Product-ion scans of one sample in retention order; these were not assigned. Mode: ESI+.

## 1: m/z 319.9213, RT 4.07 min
Dominant (above 70% of base peak) | 241.9396
Major (30-70%) | 214.9184,242.9417,243.9379,246.8931,249.2343,262.9158,278.9221,299.9131,310.9090

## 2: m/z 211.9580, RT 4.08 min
Dominant (above 70% of base peak) | 193.9458
Major (30-70%) | 201.9687,202.9521
Minor (10-30%) | 124.9745,151.8374,172.9685,182.9336,202.9728,206.9797,211.9557

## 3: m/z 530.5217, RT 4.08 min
Dominant (above 70% of base peak) | 262.9174,507.9812
Major (30-70%) | 357.8702,389.8564,395.4745,473.8012,498.4932,509.8267,519.0125,522.2746

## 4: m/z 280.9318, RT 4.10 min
Dominant (above 70% of base peak) | 211.9623,230.9285,269.9196
Major (30-70%) | 175.9335,185.9499,194.9078,231.9228,243.8947,243.9182,263.9032

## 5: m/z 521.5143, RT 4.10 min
Dominant (above 70% of base peak) | 507.4897
Major (30-70%) | 310.9192,365.7881,395.4831,412.3931,453.9465,498.4925,500.0272,508.4986,519.0046

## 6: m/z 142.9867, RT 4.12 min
Dominant (above 70% of base peak) | 142.9844
Major (30-70%) | 84.9589,88.9554,106.9626,124.9729,133.0604,133.9761
Trace (below 10%) | 133.1662

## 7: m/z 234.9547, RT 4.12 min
Dominant (above 70% of base peak) | 234.9522
Major (30-70%) | 216.9455
Minor (10-30%) | 139.9394,178.9138,181.0690,189.0374,198.9291,229.9826

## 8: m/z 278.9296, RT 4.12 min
Dominant (above 70% of base peak) | 230.9296,232.9360,251.9118,260.9257
Major (30-70%) | 174.0271,213.9269,240.9354,252.9100,253.9093,269.9226

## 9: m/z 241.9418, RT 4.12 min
Dominant (above 70% of base peak) | 241.9427
Major (30-70%) | 155.9231,171.1238,194.9067,195.1201,212.9223
Minor (10-30%) | 174.8965,224.9366
Trace (below 10%) | 187.9028,232.1631

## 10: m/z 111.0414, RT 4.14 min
Dominant (above 70% of base peak) | 88.0248,97.0297
Minor (10-30%) | 79.0189,91.0307,96.0069,109.0420
Trace (below 10%) | 90.9475

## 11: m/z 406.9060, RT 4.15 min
Dominant (above 70% of base peak) | 368.8843,406.9120
Major (30-70%) | 101.0677,241.9422,284.3235,316.8423,331.8729,390.2520,390.8584,392.3754

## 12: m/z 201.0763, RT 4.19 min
Dominant (above 70% of base peak) | 201.0732
Minor (10-30%) | 163.9642
Trace (below 10%) | 155.9213,158.9730,174.9866,184.9656,186.1167,197.9952

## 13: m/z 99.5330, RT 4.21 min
Dominant (above 70% of base peak) | 79.0191
Major (30-70%) | 88.0219,97.0112,97.0293
Minor (10-30%) | 79.0953,96.8730,97.1317
Trace (below 10%) | 79.0725

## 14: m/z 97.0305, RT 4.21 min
Dominant (above 70% of base peak) | 78.9981,97.0270

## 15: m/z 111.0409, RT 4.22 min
Dominant (above 70% of base peak) | 74.9763,88.0231,90.9501,96.0623,108.9590
Major (30-70%) | 89.8920

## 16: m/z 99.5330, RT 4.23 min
Dominant (above 70% of base peak) | 79.0190,88.0243,97.0282
Minor (10-30%) | 97.0104

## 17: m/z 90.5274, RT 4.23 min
Dominant (above 70% of base peak) | 88.0269
Major (30-70%) | 79.0195

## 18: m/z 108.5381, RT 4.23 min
Dominant (above 70% of base peak) | 89.5078,98.5151
Major (30-70%) | 89.9675,91.0531,97.5180
Trace (below 10%) | 76.9981

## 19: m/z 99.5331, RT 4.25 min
Dominant (above 70% of base peak) | 88.0241
Major (30-70%) | 79.0188,97.0294
Minor (10-30%) | 86.0196,89.0178,97.0073
Trace (below 10%) | 88.9301,89.9707

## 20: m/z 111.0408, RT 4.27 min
Dominant (above 70% of base peak) | 88.0228
Major (30-70%) | 79.0190,91.0302,97.0273
Minor (10-30%) | 99.0162
Trace (below 10%) | 109.0384

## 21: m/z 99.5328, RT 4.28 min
Dominant (above 70% of base peak) | 79.0185,88.0216
Major (30-70%) | 87.0015,97.0318
Minor (10-30%) | 81.0052,88.1235

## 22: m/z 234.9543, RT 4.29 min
Dominant (above 70% of base peak) | 234.9508
Minor (10-30%) | 185.9414,193.9437,198.9373,201.9288,202.1214,202.9552,204.9307
Trace (below 10%) | 207.0545,216.9388

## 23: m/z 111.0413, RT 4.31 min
Dominant (above 70% of base peak) | 88.0232
Major (30-70%) | 97.0284
Minor (10-30%) | 79.0174,87.0033,99.0116,100.0326
Trace (below 10%) | 81.9797,88.1179,90.9458,105.0951

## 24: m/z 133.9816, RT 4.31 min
Dominant (above 70% of base peak) | 97.9599,133.9828
Major (30-70%) | 107.9672,124.9742

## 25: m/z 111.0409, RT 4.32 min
Dominant (above 70% of base peak) | 88.0238,97.0291
Major (30-70%) | 79.0186,87.0046
Minor (10-30%) | 74.9759,82.0179,90.0120,100.0336
Trace (below 10%) | 101.0926,109.0797

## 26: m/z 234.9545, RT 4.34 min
Dominant (above 70% of base peak) | 234.9540
Major (30-70%) | 198.9300,202.9486,211.9643,216.9421
Minor (10-30%) | 145.0213,193.9508,194.9469,216.0468,216.9972

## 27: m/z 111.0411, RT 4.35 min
Dominant (above 70% of base peak) | 88.0235
Major (30-70%) | 79.0195,97.0290
Minor (10-30%) | 91.0285,100.0337
Trace (below 10%) | 81.9697,87.0027,99.0140,102.0342,109.0400

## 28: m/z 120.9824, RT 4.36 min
Dominant (above 70% of base peak) | 84.9594,102.9707,120.9810
Minor (10-30%) | 97.0281,103.0040
Trace (below 10%) | 79.0176,83.9765,84.9848,88.0175,106.0377

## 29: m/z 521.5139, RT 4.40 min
Dominant (above 70% of base peak) | 498.4933,507.4960
Major (30-70%) | 349.9047
Minor (10-30%) | 256.9756,310.9098,454.9366,473.0556,486.8131,508.0237,510.8198

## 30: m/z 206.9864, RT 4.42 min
Dominant (above 70% of base peak) | 171.9666,188.9704
Major (30-70%) | 134.9474,185.9640
Minor (10-30%) | 189.7954
Trace (below 10%) | 189.0733

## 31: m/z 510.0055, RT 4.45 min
Dominant (above 70% of base peak) | 507.5075
Major (30-70%) | 311.8727,498.3415
Minor (10-30%) | 121.0302,254.9723,385.8445,420.1252,453.7996,498.4856,507.9985

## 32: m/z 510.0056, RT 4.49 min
Dominant (above 70% of base peak) | 507.4991
Major (30-70%) | 451.4992
Minor (10-30%) | 220.9685,250.9099,334.8069,338.8889,467.8377,480.4801,498.4854,498.9800

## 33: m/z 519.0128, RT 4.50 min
Dominant (above 70% of base peak) | 507.4924
Minor (10-30%) | 95.0146,321.9275,326.9349,353.8733,431.7900,458.3530,466.7979,492.8451,510.4897

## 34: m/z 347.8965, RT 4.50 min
Dominant (above 70% of base peak) | 329.8868
Major (30-70%) | 250.9418,257.8826,260.9183,269.9172,271.8839,299.9101,303.3501,307.9158,332.8862

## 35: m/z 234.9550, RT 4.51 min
Dominant (above 70% of base peak) | 234.9524
Major (30-70%) | 216.9430
Minor (10-30%) | 100.9904,190.0534,198.9302,204.9472,207.0545,217.9368,233.0845
Trace (below 10%) | 175.0297

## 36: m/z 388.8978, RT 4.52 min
Dominant (above 70% of base peak) | 316.8530,368.8808,370.8831,388.8924
Major (30-70%) | 143.0945,322.8847,333.7256,341.8813,350.8755,354.8974

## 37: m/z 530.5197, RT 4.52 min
Dominant (above 70% of base peak) | 498.5000,507.4921
Major (30-70%) | 341.9026,349.8951,358.9080,386.4661,392.8138,463.8049,507.9897,510.0674

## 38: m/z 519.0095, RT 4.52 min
Dominant (above 70% of base peak) | 498.4906,507.4953
Major (30-70%) | 321.9250,386.9742,488.5344,509.7841,519.0073
Minor (10-30%) | 166.9287,247.9300,330.9467

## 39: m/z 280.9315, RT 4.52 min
Dominant (above 70% of base peak) | 224.8857,251.0796
Major (30-70%) | 202.9493,218.1467,222.9267,226.8989,239.9143,261.9146,262.9244,269.9193

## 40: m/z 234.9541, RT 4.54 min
Dominant (above 70% of base peak) | 234.9503
Major (30-70%) | 198.9314
Minor (10-30%) | 180.9116,184.9435,185.9043,193.9530,216.9374,216.9620
Trace (below 10%) | 214.9444

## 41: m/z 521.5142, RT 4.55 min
Dominant (above 70% of base peak) | 498.4811,507.5090
Major (30-70%) | 342.9280,350.8979,352.7775,366.8831,471.9121
Minor (10-30%) | 426.1784,507.5963,508.0164

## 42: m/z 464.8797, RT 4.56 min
Dominant (above 70% of base peak) | 464.8784
Major (30-70%) | 99.1215,314.8451,332.8722,428.8539,446.8650,447.8578,448.8516,462.7736
Minor (10-30%) | 368.8849

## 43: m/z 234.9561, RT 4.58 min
Dominant (above 70% of base peak) | 216.9407
Major (30-70%) | 163.9688,174.9270,174.9628,193.9475,199.9062,203.9941,214.1212,225.0694,230.9297

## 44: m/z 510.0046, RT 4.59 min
Dominant (above 70% of base peak) | 507.5017
Major (30-70%) | 498.4959,508.0219
Minor (10-30%) | 212.9218,421.2663,424.6744,445.7790,462.4830,492.3043,507.8264

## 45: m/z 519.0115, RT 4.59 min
Dominant (above 70% of base peak) | 507.4973
Major (30-70%) | 247.9344,395.4875,413.0916,452.7874,467.1551,477.1561,498.4921,503.9514,507.9834

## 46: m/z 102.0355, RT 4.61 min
Dominant (above 70% of base peak) | 84.9611,88.0225
Major (30-70%) | 79.0189
Minor (10-30%) | 99.0295,100.0265
Trace (below 10%) | 97.0283

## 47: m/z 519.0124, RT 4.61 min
Dominant (above 70% of base peak) | 507.4950
Major (30-70%) | 432.7899,480.8164,489.3112,498.4957,498.8025,509.9899
Minor (10-30%) | 465.8535,476.4484,519.0134

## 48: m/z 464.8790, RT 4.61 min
Dominant (above 70% of base peak) | 446.8578,464.8797
Major (30-70%) | 374.8169,428.8488
Minor (10-30%) | 311.9142,368.8960,369.8778,376.8258,414.1773,430.8586

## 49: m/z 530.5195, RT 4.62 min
Dominant (above 70% of base peak) | 507.4980
Major (30-70%) | 202.9488,493.4690,498.4937,509.8092,516.5163
Minor (10-30%) | 262.9203,353.7736,509.9958,510.7997

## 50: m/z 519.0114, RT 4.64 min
Dominant (above 70% of base peak) | 507.4988
Major (30-70%) | 498.4854
Minor (10-30%) | 342.9114,351.9009,378.7545,381.8331,424.7502,447.8310,508.0099,516.5081

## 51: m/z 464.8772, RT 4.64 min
Dominant (above 70% of base peak) | 368.8764,392.8333,428.8383,448.8510
Major (30-70%) | 324.3523,332.8624,356.8177,374.8197,429.8552,430.8445

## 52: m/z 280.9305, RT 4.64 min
Dominant (above 70% of base peak) | 193.9482
Major (30-70%) | 260.9161,261.0702,269.9173
Minor (10-30%) | 138.9535,178.8959,235.9088,251.8996,252.2699,278.9219

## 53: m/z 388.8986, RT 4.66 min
Dominant (above 70% of base peak) | 314.8539,386.8906
Major (30-70%) | 264.8724,287.3254,299.9044,316.8519,350.8694,352.8662,370.8811,371.8765

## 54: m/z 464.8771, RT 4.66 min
Dominant (above 70% of base peak) | 368.8821,446.8577
Major (30-70%) | 281.8983,410.8386,428.8458,430.8540,434.3320,438.8341,448.8744,452.1777

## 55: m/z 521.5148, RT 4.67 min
Dominant (above 70% of base peak) | 507.4981
Major (30-70%) | 498.4866,507.9990
Minor (10-30%) | 235.0916,327.8748,376.8716,420.8406,450.4487,506.8363,518.9088

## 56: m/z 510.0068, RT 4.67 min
Dominant (above 70% of base peak) | 95.0106,507.4948
Major (30-70%) | 293.8962,297.9994,334.0619,375.3419,384.1520,391.7770,422.8318,426.8359

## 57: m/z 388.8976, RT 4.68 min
Dominant (above 70% of base peak) | 370.8819,388.8950
Major (30-70%) | 310.9272,314.8522,332.8671,334.8639,338.8925,368.8853,377.8581,386.8928

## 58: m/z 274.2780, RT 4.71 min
Dominant (above 70% of base peak) | 274.2744
Minor (10-30%) | 177.0717,217.8812,236.9452,256.2673
Trace (below 10%) | 212.9164,221.8764,221.9218,262.9133,271.9253

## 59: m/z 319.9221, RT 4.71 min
Dominant (above 70% of base peak) | 232.9350,308.9111
Major (30-70%) | 196.9137,214.9207,215.8911,224.9332,233.9388,243.8610,243.9344,245.9041

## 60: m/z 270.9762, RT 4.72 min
Dominant (above 70% of base peak) | 234.9520,262.9190
Major (30-70%) | 140.9547,198.9300,230.9300,239.9373,252.9642,260.9083
Minor (10-30%) | 176.8958,212.9194

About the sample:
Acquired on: maXis
Run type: blank
Method: C18 reverse phase, ESI positive, maXis
Project: Shiseido skin samples
Repository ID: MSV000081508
